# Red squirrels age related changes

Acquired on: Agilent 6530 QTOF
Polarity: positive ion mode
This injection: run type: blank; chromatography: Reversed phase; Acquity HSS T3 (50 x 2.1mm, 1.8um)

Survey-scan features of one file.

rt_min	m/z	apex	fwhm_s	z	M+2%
5.96	610.615	3.8e3	4	3	-
5.97	560.744	1.4e4	6	2	-
5.99	601.332	3.1e3	4	1	-
6.00	279.042	4.9e3	5	1	-
6.00	138.067	3.2e3	5	-	-
6.01	217.071	8.9e3	5	1	-
6.01	158.047	3.7e3	6	-	-
6.02	319.138	5.5e3	5	1	-
6.04	292.077	4.3e3	5	-	-
6.10	243.135	3.8e3	5	1	-
6.11	500.266	1.8e4	4	3	-
6.11	375.703	1.4e4	4	-	-
6.12	283.176	1.7e4	4	1	-
6.12	375.453	1.6e4	4	2	-
6.13	161.066	4.7e3	4	2	-
6.13	323.700	3.9e3	4	2	-
6.14	300.204	6.5e3	5	-	-
6.14	183.079	3.4e3	4	-	-
6.17	378.209	1.5e4	9	2	-
6.24	352.697	3.3e3	5	2	-
6.26	472.279	3.1e3	5	-	-
6.28	559.308	6.2e3	4	1	8
6.30	407.194	1.3e4	5	1	-
6.31	263.140	1.3e4	5	1	-
6.31	391.712	4.3e3	5	2	-
6.35	415.197	6.9e3	4	2	-
6.37	196.062	1.1e4	6	1	-
6.43	319.184	4.7e3	4	3	-
6.45	203.139	3.4e3	5	-	-
6.46	375.191	4.6e3	4	3	-
6.50	255.657	2.1e4	4	2	-
6.50	421.258	1.6e4	4	1	5
6.50	114.128	1.2e4	5	1	-
6.50	246.651	3.5e3	4	2	-
6.50	385.127	6.3e3	6	1	-
6.50	380.172	3.9e3	7	-	-
6.53	90.056	1.9e4	6	1	-
6.53	171.100	8.6e3	7	-	-
6.53	318.148	4.3e3	4	2	-
6.54	597.336	1.2e4	4	1	8
6.54	508.290	1.1e4	4	1	-
6.54	290.167	4.9e3	5	2	-
6.54	146.062	4.6e3	5	1	-
6.54	318.146	4.2e3	5	2	-
6.58	388.220	3.5e3	4	2	-
6.60	158.005	4.0e3	196	-	-
6.65	529.094	8.6e3	4	1	15
6.65	619.290	4.8e3	5	3	-
6.67	236.113	3.4e3	5	3	-
6.68	668.374	2.2e4	4	1	9
6.68	353.665	6.0e3	4	2	-
6.68	345.681	3.4e3	4	2	-
6.69	460.543	4.5e3	4	3	-
6.69	265.788	4.3e3	7	3	-
6.70	779.382	3.4e3	6	1	-
6.70	390.195	1.0e4	6	-	-
6.71	340.199	6.7e3	5	3	-
6.71	116.071	4.2e3	8	-	-
6.72	211.132	5.1e3	4	-	-
6.72	153.127	3.8e3	5	-	-
6.73	742.352	9.6e3	4	1	12
6.74	369.133	9.5e3	6	1	-
6.75	364.177	7.1e3	5	1	6
6.75	329.140	5.7e3	6	1	-
6.75	171.100	4.7e3	5	-	-
6.79	220.134	6.8e3	4	-	-
6.80	139.112	1.2e4	5	1	-
6.80	461.497	3.1e3	5	2	-
6.83	243.134	3.7e3	6	-	-
6.84	126.979	3.3e3	56	-	-
6.90	183.064	7.6e3	6	-	-
6.90	381.699	4.9e3	5	2	-
6.90	143.070	3.1e3	4	-	-
6.91	126.979	3.3e3	22	-	-
6.94	116.030	3.3e3	121	-	-
6.96	396.893	7.2e3	5	3	-
6.98	377.143	7.4e3	4	1	-
6.98	255.128	6.6e3	5	1	-
7.00	500.595	5.6e3	4	3	-
7.03	264.196	1.1e4	4	1	-
7.04	448.233	3.3e3	4	3	-
7.06	363.164	1.0e4	6	1	-
7.08	378.213	1.2e4	4	3	-
7.10	156.102	3.4e3	5	-	-
7.10	385.246	5.5e3	4	1	-
7.12	528.793	9.8e3	4	2	-
7.13	215.132	5.6e3	4	-	-
7.15	260.186	2.1e4	5	1	-
7.15	183.080	5.2e3	4	-	-
7.18	297.139	5.7e3	5	1	-
7.25	332.666	6.1e3	6	2	-
7.27	260.011	3.7e3	5	-	-
7.30	500.594	7.2e3	4	3	-
7.30	375.698	5.9e3	4	2	-
7.30	375.948	4.6e3	4	-	-
7.34	196.095	3.3e3	6	-	-
7.37	279.171	4.7e3	5	-	-
7.38	584.809	9.4e3	5	2	-
7.43	215.126	1.2e4	5	1	-
7.43	347.161	4.6e3	5	-	-
7.47	501.252	1.8e4	4	3	-
7.54	283.008	1.0e4	6	1	101
7.54	473.885	3.7e3	4	3	-
7.55	652.805	4.5e3	6	2	-
7.55	587.261	3.7e3	5	2	-
7.55	283.133	1.9e4	5	1	11
7.55	375.517	1.7e4	4	3	-
7.55	329.140	1.1e4	5	1	5
7.55	311.129	6.2e3	5	1	-
7.55	562.771	4.0e3	4	2	-
7.55	182.566	3.1e3	5	-	-
7.56	228.064	1.9e4	6	1	3
7.56	447.250	6.1e3	32	1	-
7.59	447.584	4.5e3	28	-	-
7.60	189.102	3.7e3	5	1	-
7.62	408.578	3.1e3	4	3	-
7.65	215.126	6.1e3	7	1	-
7.66	353.523	9.1e3	4	3	-
7.67	538.786	1.6e4	4	2	-
7.67	329.670	4.8e3	4	2	-
7.69	415.199	3.0e3	4	2	-
7.75	264.196	4.8e3	5	1	-
7.75	377.147	3.3e3	5	1	-
7.75	167.104	1.1e4	5	1	-
7.76	127.112	6.7e3	5	-	-
7.76	126.979	3.9e3	84	-	-
7.78	284.057	4.3e3	5	-	-
7.81	147.058	1.8e4	5	1	-
7.81	146.061	6.2e3	4	-	-
7.82	211.144	1.1e4	5	1	-
7.86	585.289	3.3e3	5	1	9
7.87	170.117	6.6e3	4	1	-
7.87	210.110	6.5e3	5	-	-
7.88	244.138	4.4e3	5	2	-
7.88	188.128	3.5e3	4	-	-
7.89	334.691	1.0e4	4	2	-
7.89	421.169	6.0e3	5	1	-
7.90	221.080	3.9e3	5	-	-
7.93	419.954	9.9e3	5	2	-
7.94	419.705	1.1e4	5	2	-
7.94	513.614	6.0e3	4	3	-
7.94	559.270	4.7e3	5	3	-
7.95	513.609	7.2e3	4	3	-
7.95	178.088	5.6e3	6	-	-
7.97	407.190	1.3e4	5	1	-
7.98	402.234	3.6e3	6	1	-
8.02	450.743	5.0e3	5	2	-
8.03	589.887	3.6e3	5	-	-
8.03	431.743	3.5e3	5	2	-
8.04	211.144	1.1e4	4	1	-
8.04	268.192	4.9e3	5	1	-
8.04	331.093	3.2e3	5	-	-
8.05	239.092	4.5e3	4	-	-
8.06	205.092	7.2e3	5	2	-
8.06	402.471	5.5e3	5	-	-
8.06	409.182	3.4e3	5	-	-
8.07	402.223	5.8e3	5	2	-
8.08	128.107	3.8e3	9	-	-
8.09	238.100	8.1e3	5	-	-
8.09	405.426	7.7e3	5	-	-
8.09	240.097	3.1e3	6	-	-
8.10	506.781	1.7e4	6	-	-
8.10	674.370	6.7e3	5	3	-
8.10	405.026	9.7e3	6	-	-
8.10	405.627	3.5e3	6	-	-
8.11	622.054	1.3e4	5	2	-
8.11	405.225	1.1e4	6	-	-
8.11	622.303	1.1e4	4	-	-
8.11	621.804	8.8e3	5	1	-
8.11	247.109	3.2e3	6	1	-
8.15	613.268	3.4e3	4	-	-
8.20	156.139	9.9e3	5	-	-
8.21	196.131	9.2e3	5	1	-
8.21	174.149	8.8e3	5	1	-
8.24	260.680	2.0e4	4	2	-
8.24	278.157	3.3e3	5	-	-
8.25	419.242	1.2e4	5	1	5
8.25	169.120	1.1e4	5	1	-
8.25	541.779	1.0e4	4	2	-
8.25	210.125	8.0e3	5	2	-
8.25	253.640	7.4e3	6	-	-
8.25	254.149	3.6e3	6	-	-
8.25	555.304	3.0e3	5	1	-
8.25	211.144	8.2e3	5	1	-
8.25	366.845	5.0e3	6	3	-
8.28	569.038	4.6e3	5	2	-
8.28	568.787	3.7e3	4	2	-
8.29	567.304	3.1e3	4	2	-
8.30	378.540	1.4e4	4	3	-
8.30	253.099	4.4e3	5	-	-
8.35	488.765	4.8e3	4	2	-
8.39	225.111	4.6e3	5	-	-
8.40	307.114	4.5e3	3	1	-
8.41	576.748	3.8e3	5	-	-
8.42	568.762	6.6e3	5	2	-
8.42	384.498	5.7e3	6	-	-
8.42	288.203	4.9e3	5	1	-
8.42	366.523	3.2e3	7	-	-
8.43	384.834	1.0e4	5	3	-
8.43	488.320	9.2e3	4	1	7
